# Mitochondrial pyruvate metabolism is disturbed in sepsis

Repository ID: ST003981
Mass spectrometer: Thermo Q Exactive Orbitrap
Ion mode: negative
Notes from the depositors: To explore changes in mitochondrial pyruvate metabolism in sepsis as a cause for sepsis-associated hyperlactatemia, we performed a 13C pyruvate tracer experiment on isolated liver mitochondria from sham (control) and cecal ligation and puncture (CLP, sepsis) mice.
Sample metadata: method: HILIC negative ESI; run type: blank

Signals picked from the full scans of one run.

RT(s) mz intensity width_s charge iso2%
46 161.046 1.3e7 2 - -
47 236.976 1.2e7 3 1 -
47 208.950 7.6e6 5 - -
47 99.926 6.6e6 4 - -
47 237.971 2.0e6 3 - -
47 191.984 1.9e6 4 - -
47 240.968 1.6e6 4 - -
47 233.867 8.9e6 4 - -
47 177.968 6.8e6 20 - -
47 232.869 5.0e6 4 - -
47 220.960 3.2e6 21 - -
47 101.061 8.2e5 42 - -
47 393.962 8.1e5 5 - -
49 174.955 1.9e6 21 - -
50 271.940 3.6e6 45 1 -
50 211.929 2.1e6 21 - -
52 221.066 8.7e6 9 - -
52 131.035 4.6e6 148 - -
52 207.051 1.1e6 79 - -
52 139.040 9.6e5 283 - -
52 257.924 6.2e5 43 - -
52 207.066 5.3e5 106 - -
52 147.030 5.2e5 25 - -
53 213.078 2.4e6 2 - -
53 253.092 3.2e5 95 - -
54 109.030 4.7e6 31 - -
54 123.045 2.4e6 31 - -
54 179.071 5.2e5 38 - -
55 113.024 3.7e6 148 1 -
55 235.978 1.2e6 3 - -
55 199.061 7.7e5 220 - -
55 163.050 3.6e5 39 - -
55 277.092 3.4e5 106 - -
56 434.884 3.2e5 19 - -
56 197.082 5.5e5 114 - -
58 184.136 2.5e6 2 - -
60 213.078 2.1e6 12 - -
61 235.979 9.3e5 2 - -
64 184.136 1.2e7 7 1 -
64 221.066 8.0e6 139 - -
64 191.056 3.3e6 276 1 -
64 183.130 1.8e6 8 - -
64 189.077 3.3e5 116 - -
65 140.121 1.4e6 8 - -
65 361.094 5.6e5 9 - -
65 360.096 4.4e5 8 - -
65 300.076 3.3e5 9 - -
65 301.074 6.8e5 8 - -
65 266.139 4.3e5 10 - -
69 393.962 3.4e5 27 - -
79 147.030 3.6e5 6 - -
81 116.929 1.4e7 8 - -
81 235.978 1.0e6 4 - -
81 291.988 8.5e5 48 - -
81 233.978 3.4e5 15 - -
82 213.078 2.0e6 24 - -
82 218.959 4.6e5 27 - -
82 268.941 4.2e5 37 - -
83 147.030 3.7e5 4 - -
86 116.928 1.1e7 3 - -
88 184.136 1.3e6 8 - -
90 147.030 3.7e5 7 - -
92 186.100 1.1e7 3 1 2
92 246.120 6.2e6 3 1 3
92 115.921 5.4e6 18 - -
92 222.076 2.9e6 3 - -
92 232.105 1.9e6 4 - -
92 124.066 1.8e6 3 - -
92 177.965 1.7e6 3 - -
92 185.094 1.6e6 3 - -
92 303.037 1.2e6 4 - -
92 117.050 1.0e6 3 - -
92 224.073 8.1e5 4 - -
92 249.095 7.8e5 4 - -
92 167.083 6.7e5 3 - -
92 373.206 6.4e5 2 - -
92 284.076 6.1e5 3 - -
92 241.004 5.7e5 4 - -
92 302.039 5.5e5 4 - -
92 93.050 5.2e5 3 - -
92 92.043 4.8e5 4 - -
92 168.089 4.7e5 3 - -
92 106.919 4.5e5 5 - -
92 245.114 4.3e5 3 - -
92 363.058 4.2e5 4 - -
92 362.060 3.9e5 3 - -
92 90.924 3.7e5 8 - -
92 91.037 3.7e5 3 - -
94 213.078 1.9e6 11 - -
99 116.929 1.2e7 12 - -
101 213.078 1.6e6 4 - -
101 147.030 4.2e5 11 - -
102 249.095 6.0e5 9 - -
102 101.934 3.9e5 18 - -
102 326.105 3.3e5 3 - -
103 115.921 1.5e7 5 - -
103 128.950 3.5e5 16 - -
103 222.076 1.9e6 10 - -
103 166.015 3.3e5 16 - -
104 158.119 4.2e6 14 1 -
